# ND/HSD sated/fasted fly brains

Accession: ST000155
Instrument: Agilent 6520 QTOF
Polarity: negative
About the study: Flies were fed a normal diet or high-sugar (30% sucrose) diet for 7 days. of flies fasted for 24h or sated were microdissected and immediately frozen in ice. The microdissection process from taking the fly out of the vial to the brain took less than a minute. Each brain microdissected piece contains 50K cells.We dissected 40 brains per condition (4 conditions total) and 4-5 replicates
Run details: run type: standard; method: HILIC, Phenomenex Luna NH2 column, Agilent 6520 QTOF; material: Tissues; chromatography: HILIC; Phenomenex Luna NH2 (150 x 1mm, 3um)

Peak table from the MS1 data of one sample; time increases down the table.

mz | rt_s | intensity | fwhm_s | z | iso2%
143.105 | 95 | 1.1e3 | 7 | - | -
915.601 | 95 | 6.9e2 | 14 | 1 | -
233.922 | 96 | 7.0e2 | 6 | - | -
534.808 | 96 | 6.1e2 | 23 | - | -
247.048 | 97 | 1.5e3 | 15 | - | -
456.831 | 97 | 7.3e2 | 55 | - | -
335.900 | 98 | 1.2e3 | 15 | - | -
623.573 | 98 | 1.1e3 | 7 | 1 | -
599.528 | 98 | 9.4e2 | 7 | 1 | 62
595.540 | 98 | 7.9e2 | 8 | - | -
261.057 | 98 | 7.8e2 | 45 | - | -
212.910 | 99 | 7.7e2 | 13 | - | -
563.550 | 99 | 7.6e2 | 9 | - | -
727.992 | 99 | 7.2e2 | 56 | - | -
417.079 | 99 | 7.1e2 | 9 | - | -
205.159 | 100 | 9.6e2 | 9 | - | -
695.308 | 100 | 7.2e2 | 14 | - | -
691.976 | 101 | 9.2e2 | 37 | - | -
571.497 | 101 | 6.7e2 | 8 | - | -
356.333 | 102 | 1.4e3 | 9 | 1 | -
585.341 | 102 | 9.6e2 | 13 | - | -
881.023 | 102 | 6.2e2 | 55 | - | -
428.349 | 103 | 1.8e3 | 9 | - | -
283.264 | 103 | 1.5e3 | 11 | 1 | -
372.304 | 103 | 1.1e3 | 6 | - | -
235.180 | 103 | 8.1e2 | 10 | - | -
308.296 | 104 | 1.1e3 | 9 | - | -
412.341 | 105 | 9.3e2 | 10 | - | -
209.067 | 106 | 8.9e2 | 16 | - | -
138.940 | 109 | 1.3e3 | 22 | - | -
294.891 | 109 | 7.5e2 | 16 | - | -
208.071 | 110 | 1.5e3 | 21 | - | -
261.056 | 110 | 9.5e2 | 17 | - | -
327.018 | 110 | 8.5e2 | 13 | - | -
275.105 | 110 | 8.5e2 | 9 | - | -
141.016 | 111 | 1.6e3 | 28 | - | -
176.982 | 111 | 1.3e3 | 21 | - | -
165.021 | 111 | 1.2e3 | 14 | - | -
339.032 | 111 | 1.0e3 | 13 | - | -
352.857 | 111 | 9.0e2 | 55 | - | -
